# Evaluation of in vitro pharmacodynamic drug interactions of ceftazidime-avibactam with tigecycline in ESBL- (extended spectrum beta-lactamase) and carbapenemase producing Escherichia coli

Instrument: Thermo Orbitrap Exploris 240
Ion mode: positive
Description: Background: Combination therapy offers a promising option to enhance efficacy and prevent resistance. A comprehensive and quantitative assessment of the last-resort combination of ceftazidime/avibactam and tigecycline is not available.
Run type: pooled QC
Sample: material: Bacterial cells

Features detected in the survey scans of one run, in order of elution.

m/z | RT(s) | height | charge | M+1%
246.110 | 621 | 1.8e6 | - | -
70.064 | 621 | 1.7e6 | - | -
516.313 | 621 | 1.6e6 | 1 | 26
515.282 | 621 | 1.2e6 | - | -
591.297 | 621 | 1.0e6 | 1 | 26
61.279 | 621 | 6.3e5 | - | -
513.266 | 621 | 5.7e5 | 1 | 41
70.065 | 622 | 4.5e6 | 1 | 7
578.266 | 622 | 2.3e6 | 1 | 27
356.142 | 622 | 6.3e5 | - | -
343.172 | 622 | 6.1e5 | - | -
120.065 | 623 | 3.5e6 | - | -
267.095 | 623 | 1.3e6 | - | -
755.355 | 623 | 1.2e6 | 1 | 41
536.307 | 623 | 9.4e5 | 1 | 44
118.086 | 623 | 4.6e6 | - | -
120.081 | 623 | 1.3e6 | - | -
233.956 | 623 | 6.5e5 | - | -
475.239 | 624 | 1.3e6 | 1 | 27
428.286 | 624 | 9.4e5 | - | -
604.281 | 624 | 6.7e5 | 1 | 31
237.963 | 624 | 5.3e5 | - | -
256.165 | 625 | 2.8e6 | 1 | 12
168.076 | 625 | 2.1e6 | - | -
318.165 | 625 | 1.1e6 | 1 | 13
361.171 | 625 | 7.8e5 | - | -
409.255 | 625 | 7.5e5 | 1 | 12
199.082 | 625 | 7.3e5 | - | -
428.210 | 625 | 5.8e5 | 2 | 50
365.218 | 625 | 5.6e5 | 1 | 30
276.107 | 626 | 2.2e6 | 1 | 11
323.184 | 626 | 1.6e6 | - | -
227.655 | 626 | 1.6e6 | 2 | 26
490.816 | 626 | 6.4e5 | - | -
120.065 | 627 | 3.4e6 | - | -
191.102 | 627 | 1.1e6 | - | -
244.129 | 628 | 3.7e6 | - | -
586.282 | 628 | 2.9e6 | 1 | 27
258.156 | 628 | 1.1e6 | 1 | 14
460.233 | 628 | 7.2e5 | 1 | 22
517.286 | 628 | 5.4e5 | 1 | 34
411.235 | 628 | 5.4e5 | 2 | 47
372.187 | 629 | 1.1e6 | 1 | 19
168.077 | 630 | 4.3e6 | 1 | 8
384.187 | 630 | 2.7e6 | 1 | 17
147.076 | 630 | 2.5e6 | - | -
229.129 | 630 | 1.8e6 | 1 | 9
231.097 | 630 | 1.4e6 | 1 | 14
485.235 | 630 | 7.1e5 | 1 | 28
506.224 | 630 | 5.3e5 | 1 | 28
430.193 | 630 | 5.2e5 | - | -
244.165 | 631 | 1.0e6 | - | -
227.102 | 632 | 2.7e6 | 1 | 13
467.261 | 632 | 1.2e6 | 1 | 27
74.060 | 632 | 1.1e6 | - | -
90.055 | 633 | 5.0e6 | - | -
311.123 | 633 | 2.4e6 | - | -
293.113 | 633 | 1.5e6 | 1 | 14
230.150 | 633 | 9.8e5 | 1 | 12
230.113 | 633 | 8.7e5 | - | -
122.079 | 633 | 7.8e5 | - | -
346.160 | 633 | 7.2e5 | 1 | 14
221.113 | 634 | 5.0e6 | 1 | 9
147.076 | 634 | 3.9e6 | 1 | 5
275.135 | 634 | 1.2e6 | 1 | 10
581.813 | 634 | 1.2e6 | 2 | 53
556.272 | 634 | 8.6e5 | - | -
203.102 | 634 | 8.3e5 | - | -
373.171 | 635 | 5.5e5 | - | -
76.039 | 635 | 1.0e6 | - | -
520.276 | 635 | 9.4e5 | - | -
458.297 | 635 | 7.3e5 | 1 | 20
120.065 | 636 | 3.2e6 | - | -
359.265 | 636 | 8.1e5 | - | -
562.271 | 636 | 8.1e5 | 1 | 29
511.323 | 636 | 7.3e5 | 1 | 25
414.198 | 637 | 8.8e5 | 1 | 20
100.076 | 637 | 5.5e5 | - | -
290.208 | 638 | 1.0e6 | - | -
358.172 | 638 | 5.2e5 | - | -
345.224 | 640 | 1.5e6 | - | -
612.298 | 640 | 7.0e5 | 1 | 35
495.267 | 641 | 5.5e5 | - | -
70.064 | 642 | 1.5e6 | - | -
72.081 | 643 | 2.7e6 | - | -
323.184 | 643 | 1.5e6 | - | -
288.216 | 643 | 8.4e5 | - | -
310.184 | 643 | 7.3e5 | 1 | 14
166.086 | 644 | 5.0e6 | - | -
120.081 | 644 | 1.2e6 | 1 | 14
609.382 | 644 | 6.2e5 | - | -
115.086 | 644 | 5.5e5 | - | -
289.200 | 645 | 5.1e6 | 1 | 7
118.086 | 645 | 4.3e6 | - | -
189.087 | 645 | 1.6e6 | - | -
272.135 | 645 | 1.1e6 | - | -
575.398 | 645 | 7.9e5 | 1 | 41
72.051 | 645 | 6.5e5 | - | -
362.155 | 645 | 6.5e5 | - | -
159.076 | 646 | 4.1e6 | 1 | 10
237.090 | 646 | 2.1e6 | 1 | 13
203.150 | 646 | 1.8e6 | 1 | 12
76.039 | 646 | 1.0e6 | - | -
176.103 | 647 | 5.5e6 | 1 | 7
90.055 | 648 | 3.7e6 | - | -
603.334 | 648 | 2.8e6 | 1 | 28
467.261 | 649 | 9.0e5 | 1 | 30
274.187 | 650 | 4.3e6 | 1 | 10
372.237 | 650 | 1.1e6 | - | -
389.119 | 650 | 5.6e5 | - | -
428.261 | 651 | 2.0e6 | 1 | 20
175.119 | 651 | 7.8e5 | - | -
186.622 | 651 | 5.6e5 | - | -
330.177 | 652 | 2.0e6 | 1 | 16
414.198 | 652 | 1.2e6 | - | -
403.229 | 652 | 1.1e6 | - | -
744.351 | 652 | 7.6e5 | 1 | 31
230.149 | 652 | 5.6e5 | - | -
457.240 | 653 | 4.3e6 | 1 | 20
346.183 | 653 | 1.3e6 | - | -
290.209 | 653 | 1.2e6 | - | -
359.240 | 653 | 7.5e5 | - | -
148.085 | 654 | 8.9e5 | - | -
267.101 | 655 | 4.9e6 | 1 | 10
343.172 | 655 | 2.1e6 | 1 | 19
290.134 | 655 | 7.1e5 | - | -
130.046 | 655 | 6.4e5 | - | -
148.067 | 655 | 6.2e5 | - | -
131.034 | 656 | 1.4e6 | - | -
297.107 | 656 | 1.4e6 | - | -
556.319 | 656 | 1.2e6 | 1 | 30
85.028 | 656 | 9.2e5 | - | -
131.047 | 656 | 5.7e5 | - | -
218.124 | 657 | 3.8e6 | 1 | 11
495.077 | 657 | 1.9e6 | 1 | 29
228.417 | 657 | 7.3e5 | - | -
153.077 | 658 | 1.6e6 | - | -
476.282 | 658 | 1.3e6 | 1 | 29
299.100 | 658 | 8.4e5 | - | -
451.266 | 658 | 6.2e5 | - | -
148.064 | 659 | 3.9e6 | - | -
244.129 | 660 | 1.3e6 | - | -
295.178 | 660 | 1.0e6 | - | -
277.154 | 660 | 8.3e5 | - | -
243.170 | 660 | 4.9e6 | 1 | 13
261.194 | 660 | 3.3e6 | - | -
519.386 | 660 | 1.8e6 | 1 | 41
129.102 | 660 | 1.7e6 | - | -
84.079 | 660 | 1.6e6 | - | -
361.700 | 660 | 1.2e6 | - | -
84.080 | 660 | 9.5e5 | - | -
65.050 | 660 | 8.8e5 | - | -
553.370 | 660 | 5.4e5 | - | -
428.261 | 661 | 1.6e6 | 1 | 17
282.178 | 661 | 7.4e5 | - | -
177.087 | 662 | 3.0e6 | 1 | 7
502.297 | 662 | 9.5e5 | - | -
217.154 | 662 | 6.2e5 | - | -
546.240 | 662 | 6.0e5 | - | -
416.177 | 662 | 6.0e5 | - | -
159.076 | 662 | 5.6e5 | - | -
528.313 | 663 | 6.1e6 | 1 | 26
120.065 | 663 | 2.8e6 | - | -
376.171 | 663 | 1.6e6 | 1 | 26
456.208 | 663 | 1.2e6 | - | -
514.298 | 663 | 9.7e5 | 1 | 23
246.181 | 663 | 9.6e5 | - | -
748.372 | 663 | 6.0e5 | 1 | 44
357.249 | 663 | 5.2e5 | - | -
409.244 | 664 | 5.9e6 | 1 | 23
499.298 | 664 | 4.2e6 | 1 | 23
488.307 | 664 | 1.7e6 | 1 | 22
415.193 | 664 | 1.5e6 | 1 | 20
612.345 | 664 | 1.0e6 | 1 | 27
201.087 | 664 | 9.7e5 | - | -
269.160 | 664 | 9.4e5 | 1 | 20
442.229 | 664 | 8.5e5 | 1 | 19
472.287 | 664 | 5.2e5 | - | -
150.058 | 665 | 2.9e6 | - | -
260.160 | 665 | 2.2e6 | 1 | 14
343.234 | 665 | 2.2e6 | 1 | 20
610.282 | 665 | 1.3e6 | - | -
568.272 | 665 | 8.1e5 | 1 | 33
90.055 | 666 | 4.3e6 | - | -
70.065 | 666 | 3.7e6 | - | -
362.155 | 666 | 1.1e6 | 1 | 14
485.308 | 666 | 1.1e6 | 1 | 24
189.087 | 666 | 9.5e5 | - | -
331.234 | 667 | 4.6e6 | 1 | 17
302.171 | 667 | 4.4e6 | 1 | 14
458.297 | 667 | 2.6e6 | 1 | 21
343.161 | 667 | 1.8e6 | 1 | 15
203.139 | 667 | 9.9e5 | - | -
737.356 | 667 | 7.5e5 | 1 | 39
584.266 | 667 | 7.4e5 | 1 | 33
357.224 | 667 | 5.7e5 | - | -
388.171 | 667 | 5.7e5 | - | -
319.140 | 668 | 5.6e6 | 1 | 15
354.115 | 668 | 2.1e6 | 1 | 12
368.147 | 668 | 6.9e5 | 1 | 17
120.065 | 669 | 2.8e6 | - | -
618.323 | 669 | 2.5e6 | 1 | 40
72.081 | 669 | 2.5e6 | 1 | 6
446.243 | 669 | 1.6e6 | 1 | 17
499.250 | 669 | 1.3e6 | 1 | 24
245.186 | 669 | 1.3e6 | - | -
543.240 | 669 | 9.9e5 | - | -
324.118 | 669 | 9.5e5 | 1 | 19
423.260 | 669 | 5.5e5 | 1 | 22
412.171 | 670 | 4.9e6 | 1 | 20
446.735 | 670 | 2.9e6 | 2 | 48
173.092 | 670 | 8.6e5 | - | -
166.086 | 671 | 5.1e6 | - | -
190.118 | 671 | 3.5e6 | 1 | 8
201.984 | 671 | 8.1e5 | - | -
390.211 | 672 | 1.6e6 | 2 | 47
389.239 | 672 | 1.4e6 | 1 | 20
120.081 | 672 | 1.2e6 | - | -
260.189 | 672 | 9.4e5 | - | -
354.177 | 672 | 7.6e5 | 1 | 19
290.209 | 672 | 7.2e5 | - | -
231.097 | 672 | 6.2e5 | - | -
473.282 | 672 | 5.8e5 | - | -
603.334 | 672 | 1.7e6 | 1 | 32
242.186 | 672 | 1.6e6 | - | -
288.216 | 672 | 5.8e5 | - | -
282.179 | 673 | 6.2e5 | - | -
519.386 | 673 | 5.4e5 | 1 | 28
375.223 | 674 | 3.3e6 | 1 | 17
274.212 | 674 | 2.2e6 | 1 | 15
289.200 | 675 | 3.3e6 | 1 | 6
625.293 | 675 | 6.3e5 | - | -
575.398 | 675 | 5.9e5 | 1 | 30
166.086 | 676 | 5.1e6 | - | -
90.055 | 676 | 4.4e6 | 1 | 5
376.171 | 676 | 3.3e6 | 1 | 14
690.402 | 676 | 7.4e5 | 1 | 36
201.087 | 677 | 4.5e6 | 1 | 9
120.065 | 677 | 2.5e6 | - | -
387.187 | 677 | 1.9e6 | 1 | 14
604.281 | 677 | 9.3e5 | 1 | 29
313.174 | 678 | 3.2e6 | 2 | 27
150.058 | 678 | 2.9e6 | - | -
625.340 | 679 | 5.1e6 | 1 | 30
342.177 | 679 | 3.9e6 | 1 | 17
317.218 | 679 | 1.9e6 | 1 | 16
225.123 | 679 | 8.7e5 | 1 | 12
223.075 | 679 | 6.4e5 | - | -
334.179 | 680 | 2.2e6 | 2 | 39
207.097 | 680 | 2.1e6 | 1 | 8
375.206 | 680 | 2.0e6 | 1 | 18
240.098 | 680 | 1.0e6 | - | -
665.360 | 680 | 6.9e5 | 1 | 39
189.087 | 680 | 6.3e5 | - | -
72.081 | 681 | 2.3e6 | - | -
584.339 | 681 | 1.3e6 | 1 | 27
388.182 | 681 | 7.9e5 | 1 | 17
90.055 | 682 | 3.8e6 | - | -
601.341 | 682 | 1.8e6 | 1 | 29
641.376 | 682 | 1.2e6 | - | -
330.202 | 682 | 5.3e5 | - | -
746.382 | 683 | 1.1e6 | 1 | 41
375.235 | 683 | 1.1e6 | 1 | 18
321.192 | 683 | 8.8e5 | 2 | 42
156.149 | 683 | 6.1e5 | - | -
72.081 | 684 | 2.5e6 | - | -
486.292 | 684 | 1.5e6 | 1 | 28
417.245 | 684 | 6.4e5 | 1 | 21
472.203 | 684 | 6.0e5 | - | -
255.134 | 684 | 5.5e5 | - | -
70.065 | 684 | 3.0e6 | - | -
558.324 | 684 | 2.9e6 | 1 | 24
218.113 | 684 | 2.2e6 | 1 | 9
177.087 | 684 | 6.7e5 | - | -
451.229 | 684 | 5.8e5 | 1 | 32
398.203 | 684 | 5.7e5 | 1 | 19
241.079 | 685 | 1.5e6 | 1 | 11
440.237 | 685 | 1.1e6 | 2 | 48
374.155 | 685 | 5.5e5 | - | -
90.055 | 686 | 3.9e6 | - | -
70.065 | 686 | 3.5e6 | - | -
320.145 | 686 | 8.6e5 | 1 | 14
354.115 | 686 | 6.1e5 | - | -
156.077 | 687 | 7.7e5 | - | -
408.222 | 687 | 7.7e5 | 2 | 46
277.127 | 687 | 5.8e5 | - | -
237.134 | 687 | 5.6e5 | - | -
501.230 | 688 | 6.6e5 | 1 | 20
256.142 | 688 | 6.2e5 | - | -
600.261 | 688 | 5.8e5 | 1 | 28
476.282 | 689 | 5.5e6 | 1 | 22
403.230 | 689 | 4.2e6 | 1 | 16
402.245 | 689 | 7.0e5 | 1 | 19
312.166 | 689 | 6.7e5 | - | -
356.192 | 690 | 9.2e5 | 1 | 19
517.225 | 690 | 7.0e5 | 1 | 28
72.081 | 691 | 2.2e6 | - | -
278.153 | 691 | 9.3e5 | - | -
147.113 | 691 | 8.6e5 | - | -
260.141 | 691 | 5.3e5 | - | -
90.055 | 692 | 3.9e6 | - | -
260.184 | 692 | 9.1e5 | - | -
440.166 | 692 | 9.0e5 | 1 | 28
643.352 | 692 | 6.6e5 | 1 | 26
130.086 | 692 | 6.5e5 | - | -
296.109 | 692 | 5.5e5 | - | -
472.214 | 693 | 1.2e6 | 1 | 20
253.085 | 693 | 6.7e5 | - | -
65.050 | 693 | 6.4e5 | - | -
564.238 | 693 | 6.1e5 | - | -
259.129 | 693 | 5.9e5 | - | -
133.061 | 693 | 5.5e5 | - | -
166.086 | 694 | 4.7e6 | - | -
261.194 | 694 | 3.0e6 | - | -
120.065 | 694 | 2.5e6 | - | -
542.256 | 694 | 1.9e6 | 1 | 26
485.235 | 694 | 1.4e6 | 1 | 23
282.179 | 694 | 1.3e6 | 1 | 17
86.095 | 694 | 7.8e5 | - | -
601.793 | 694 | 6.2e5 | 2 | 52
373.244 | 694 | 6.0e5 | - | -
632.336 | 694 | 5.4e5 | 1 | 47
84.081 | 694 | 5.4e5 | - | -
519.386 | 695 | 4.3e6 | 1 | 23
242.186 | 695 | 3.9e6 | 1 | 11
602.325 | 695 | 1.6e6 | - | -
129.102 | 695 | 6.9e5 | - | -
302.134 | 695 | 5.8e5 | - | -
597.334 | 696 | 4.4e6 | 1 | 31
118.086 | 696 | 3.8e6 | - | -
207.097 | 696 | 1.2e6 | - | -
147.113 | 696 | 7.6e5 | - | -
70.065 | 697 | 3.5e6 | - | -
810.361 | 697 | 2.3e6 | 1 | 44
260.187 | 697 | 2.2e6 | 1 | 9
554.304 | 697 | 1.5e6 | 1 | 27
379.208 | 697 | 9.0e5 | 1 | 20
604.282 | 697 | 6.0e5 | - | -
166.086 | 697 | 4.7e6 | - | -
294.167 | 697 | 1.4e6 | - | -
260.138 | 697 | 7.9e5 | - | -
248.124 | 697 | 7.7e5 | - | -
416.261 | 697 | 6.0e5 | - | -
90.055 | 698 | 3.6e6 | - | -
205.082 | 698 | 2.7e6 | 1 | 9
72.081 | 698 | 2.2e6 | - | -
249.098 | 698 | 9.1e5 | - | -
352.063 | 698 | 7.5e5 | - | -
630.271 | 698 | 7.4e5 | 1 | 42
497.208 | 699 | 2.0e6 | 1 | 21
74.060 | 699 | 1.2e6 | - | -
514.287 | 699 | 5.8e5 | 1 | 29
74.059 | 699 | 5.3e5 | - | -
271.090 | 700 | 4.1e6 | 1 | 11
250.105 | 700 | 1.4e6 | - | -
357.249 | 700 | 1.3e6 | 1 | 25
287.064 | 700 | 7.6e5 | - | -
519.190 | 700 | 5.9e5 | - | -
375.223 | 701 | 4.9e6 | 1 | 16
213.087 | 701 | 7.4e5 | - | -
594.790 | 701 | 5.5e5 | 2 | 45
417.245 | 702 | 2.8e6 | 1 | 16
504.277 | 702 | 2.5e6 | 1 | 23
350.155 | 702 | 9.8e5 | - | -
249.145 | 703 | 3.3e6 | 2 | 24
418.218 | 703 | 2.3e6 | 1 | 23
497.282 | 703 | 2.2e6 | 1 | 24
347.229 | 703 | 1.6e6 | 1 | 17
134.044 | 703 | 1.2e6 | - | -
573.251 | 704 | 9.5e5 | 1 | 24
374.155 | 704 | 9.0e5 | - | -
362.155 | 705 | 1.9e6 | 1 | 18
317.145 | 705 | 1.1e6 | 1 | 18
257.161 | 705 | 1.1e6 | 2 | 37
189.087 | 705 | 8.7e5 | - | -
187.071 | 705 | 7.9e5 | - | -
189.134 | 705 | 6.0e5 | - | -
444.172 | 705 | 5.8e5 | - | -
245.113 | 705 | 5.7e5 | - | -
295.095 | 706 | 6.2e6 | 1 | 9
192.086 | 706 | 3.5e6 | 1 | 8
184.073 | 706 | 2.8e6 | 1 | 7
553.290 | 706 | 1.9e6 | 2 | 51
376.171 | 706 | 1.3e6 | 1 | 16
331.234 | 706 | 1.2e6 | 1 | 19
346.221 | 706 | 8.4e5 | - | -
373.171 | 707 | 9.5e5 | 1 | 21
427.182 | 707 | 6.6e5 | - | -
544.319 | 707 | 6.5e5 | 1 | 27
319.993 | 708 | 1.6e6 | - | -
156.072 | 708 | 6.1e5 | - | -
74.024 | 709 | 4.6e6 | - | -
416.159 | 709 | 2.7e6 | 1 | 19
70.029 | 709 | 1.1e6 | - | -
471.292 | 709 | 1.0e6 | 1 | 22
138.058 | 709 | 7.9e5 | - | -
136.049 | 709 | 5.9e5 | - | -
306.159 | 710 | 5.6e6 | 1 | 11
235.092 | 710 | 2.9e6 | 1 | 8
453.031 | 710 | 1.6e6 | 1 | 12
